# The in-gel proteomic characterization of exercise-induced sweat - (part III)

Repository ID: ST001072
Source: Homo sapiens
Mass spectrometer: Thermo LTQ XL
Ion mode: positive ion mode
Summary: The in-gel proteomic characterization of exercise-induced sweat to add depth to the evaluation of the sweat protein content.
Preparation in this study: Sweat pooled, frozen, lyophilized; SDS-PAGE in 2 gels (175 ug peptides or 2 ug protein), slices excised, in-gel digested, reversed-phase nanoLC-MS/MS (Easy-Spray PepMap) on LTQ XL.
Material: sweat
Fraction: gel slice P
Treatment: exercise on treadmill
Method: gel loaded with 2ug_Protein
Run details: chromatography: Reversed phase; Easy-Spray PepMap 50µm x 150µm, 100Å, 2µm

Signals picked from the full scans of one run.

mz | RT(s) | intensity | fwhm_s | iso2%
744.769 | 2677 | 5.6e5 | 50 | -
744.587 | 2677 | 5.4e5 | 58 | -
744.678 | 2677 | 5.0e5 | 83 | -
819.145 | 2677 | 4.8e5 | 75 | -
880.029 | 2677 | 4.0e5 | 58 | -
989.907 | 2677 | 3.8e5 | 58 | -
879.918 | 2677 | 3.4e5 | 50 | -
1169.490 | 2677 | 3.0e5 | 83 | -
744.496 | 2677 | 2.9e5 | 91 | -
1169.776 | 2677 | 2.8e5 | 91 | -
910.161 | 2677 | 2.6e5 | 99 | -
1023.304 | 2677 | 2.5e5 | 58 | -
989.657 | 2677 | 2.5e5 | 50 | -
682.872 | 2677 | 2.2e5 | 41 | -
1131.608 | 2677 | 2.1e5 | 67 | -
880.363 | 2677 | 2.1e5 | 67 | -
910.383 | 2677 | 1.8e5 | 58 | -
1004.042 | 2677 | 1.7e5 | 75 | -
682.622 | 2677 | 1.7e5 | 50 | -
819.446 | 2677 | 1.7e5 | 83 | -
1024.055 | 2677 | 1.6e5 | 50 | 20
791.926 | 2677 | 1.6e5 | 67 | -
1319.541 | 2677 | 1.6e5 | 66 | -
819.546 | 2677 | 1.4e5 | 41 | -
745.133 | 2677 | 1.4e5 | 75 | -
820.646 | 2677 | 1.4e5 | 41 | -
1071.456 | 2677 | 1.3e5 | 99 | -
990.408 | 2677 | 1.3e5 | 67 | -
769.289 | 2677 | 1.3e5 | 50 | -
1364.405 | 2677 | 1.3e5 | 82 | -
818.745 | 2677 | 1.2e5 | 41 | 91
746.133 | 2677 | 1.2e5 | 50 | -
779.880 | 2677 | 1.1e5 | 66 | -
803.635 | 2677 | 1.0e5 | 91 | -
746.224 | 2677 | 1.0e5 | 91 | -
1023.179 | 2677 | 9.9e4 | 67 | -
803.335 | 2677 | 9.1e4 | 107 | -
745.225 | 2677 | 8.6e4 | 66 | -
792.527 | 2677 | 8.4e4 | 58 | -
910.050 | 2685 | 5.9e5 | 50 | -
909.938 | 2685 | 5.1e5 | 50 | -
819.045 | 2685 | 5.1e5 | 91 | -
744.860 | 2685 | 4.6e5 | 67 | -
819.245 | 2685 | 4.4e5 | 66 | -
818.945 | 2685 | 4.4e5 | 75 | -
1023.429 | 2685 | 4.3e5 | 67 | -
1023.555 | 2685 | 4.3e5 | 75 | -
1131.178 | 2685 | 4.2e5 | 75 | -
989.782 | 2685 | 4.0e5 | 58 | -
990.032 | 2685 | 3.9e5 | 75 | -
1023.680 | 2685 | 3.8e5 | 75 | -
744.951 | 2685 | 3.8e5 | 66 | -
1131.465 | 2685 | 3.7e5 | 58 | -
1131.322 | 2685 | 3.7e5 | 83 | -
909.827 | 2685 | 3.6e5 | 66 | -
1131.035 | 2685 | 3.4e5 | 58 | 14
910.272 | 2685 | 2.9e5 | 66 | -
1169.920 | 2685 | 2.9e5 | 83 | -
818.845 | 2685 | 2.5e5 | 66 | -
792.127 | 2685 | 2.4e5 | 67 | -
792.026 | 2685 | 2.4e5 | 58 | -
1130.892 | 2685 | 2.3e5 | 67 | -
1004.167 | 2685 | 2.3e5 | 66 | -
792.227 | 2685 | 2.2e5 | 109 | -
1169.347 | 2685 | 2.1e5 | 75 | -
879.806 | 2685 | 2.1e5 | 58 | -
769.537 | 2685 | 1.9e5 | 50 | -
682.789 | 2685 | 1.9e5 | 58 | -
1131.752 | 2685 | 1.8e5 | 58 | -
682.705 | 2685 | 1.8e5 | 66 | -
1071.707 | 2685 | 1.7e5 | 99 | -
1147.476 | 2685 | 1.7e5 | 99 | -
910.495 | 2685 | 1.6e5 | 66 | -
1024.181 | 2685 | 1.6e5 | 67 | -
769.415 | 2685 | 1.6e5 | 91 | -
1224.949 | 2685 | 1.6e5 | 91 | -
1003.917 | 2685 | 1.5e5 | 91 | -
744.405 | 2685 | 1.4e5 | 58 | -
1130.749 | 2685 | 1.4e5 | 41 | -
857.366 | 2685 | 1.4e5 | 91 | -
779.788 | 2685 | 1.4e5 | 108 | -
720.207 | 2685 | 1.3e5 | 58 | -
1224.378 | 2685 | 1.2e5 | 99 | -
820.345 | 2685 | 1.2e5 | 50 | -
1147.047 | 2685 | 1.2e5 | 66 | -
892.371 | 2685 | 1.2e5 | 50 | -
1147.762 | 2685 | 1.1e5 | 99 | -
989.531 | 2685 | 1.1e5 | 50 | -
720.388 | 2685 | 1.1e5 | 41 | -
892.483 | 2685 | 1.1e5 | 91 | -
1071.331 | 2685 | 1.0e5 | 66 | -
911.605 | 2685 | 9.8e4 | 41 | -
792.628 | 2685 | 9.8e4 | 41 | -
793.527 | 2685 | 9.6e4 | 33 | -
1338.555 | 2685 | 9.2e4 | 99 | -
1208.229 | 2685 | 9.0e4 | 58 | -
881.807 | 2685 | 8.9e4 | 50 | -
1147.905 | 2685 | 8.8e4 | 75 | -
769.059 | 2685 | 8.6e4 | 58 | -
1208.088 | 2685 | 8.3e4 | 74 | -
846.263 | 2685 | 8.2e4 | 50 | -
1169.633 | 2693 | 3.0e5 | 83 | -
927.483 | 2693 | 2.6e5 | 25 | -
745.042 | 2693 | 2.2e5 | 91 | -
1170.062 | 2693 | 2.2e5 | 82 | -
792.327 | 2693 | 1.9e5 | 75 | -
927.316 | 2693 | 1.8e5 | 33 | -
909.716 | 2693 | 1.8e5 | 83 | -
1112.979 | 2693 | 1.6e5 | 25 | -
1071.582 | 2693 | 1.6e5 | 116 | -
1147.333 | 2693 | 1.6e5 | 99 | -
1147.190 | 2693 | 1.4e5 | 75 | -
1004.293 | 2693 | 1.3e5 | 66 | -
1147.619 | 2693 | 1.2e5 | 99 | -
1112.778 | 2693 | 1.2e5 | 25 | -
1224.521 | 2693 | 1.2e5 | 99 | -
720.298 | 2693 | 1.1e5 | 67 | -
1113.180 | 2693 | 1.1e5 | 25 | -
1364.905 | 2693 | 1.0e5 | 75 | -
1319.874 | 2693 | 1.0e5 | 91 | -
1057.327 | 2693 | 1.0e5 | 99 | -
909.605 | 2693 | 8.8e4 | 108 | -
930.648 | 2693 | 8.4e4 | 67 | -
857.667 | 2701 | 1.5e5 | 125 | -
779.606 | 2701 | 1.4e5 | 99 | -
892.594 | 2701 | 1.3e5 | 99 | -
1224.806 | 2701 | 1.3e5 | 91 | -
803.435 | 2701 | 1.0e5 | 99 | -
1224.664 | 2710 | 1.6e5 | 116 | -
1071.957 | 2710 | 1.3e5 | 91 | -
952.518 | 2710 | 1.1e5 | 99 | -
1364.738 | 2710 | 1.0e5 | 58 | -
857.266 | 2710 | 9.8e4 | 82 | -
684.037 | 2710 | 8.6e4 | 91 | -
857.567 | 2718 | 1.3e5 | 125 | -
779.698 | 2718 | 1.1e5 | 150 | -
892.817 | 2718 | 9.2e4 | 99 | -
1003.792 | 2718 | 8.4e4 | 91 | -
862.460 | 2727 | 1.7e5 | 24 | -
779.516 | 2727 | 8.2e4 | 150 | -
927.982 | 2735 | 2.2e5 | 33 | -
928.149 | 2735 | 1.1e5 | 33 | -
1113.379 | 2735 | 9.7e4 | 74 | -
857.466 | 2743 | 1.3e5 | 125 | -
952.629 | 2743 | 1.1e5 | 107 | -
803.535 | 2743 | 9.6e4 | 116 | -
891.480 | 2886 | 1.1e5 | 42 | -
868.966 | 2927 | 8.1e5 | 25 | -
505.333 | 3148 | 1.1e5 | 63 | 4
563.375 | 3414 | 4.4e5 | 54 | 6
541.393 | 3414 | 9.5e4 | 54 | 6
599.435 | 3503 | 2.9e6 | 21 | -
367.205 | 3503 | 1.6e5 | 29 | -
407.299 | 3516 | 2.5e5 | 35 | 3
465.341 | 3516 | 1.5e5 | 27 | -
415.211 | 3523 | 1.5e6 | 22 | -
432.237 | 3523 | 3.9e5 | 22 | -
716.522 | 3530 | 4.1e5 | 24 | -
679.458 | 3572 | 1.1e5 | 76 | 8
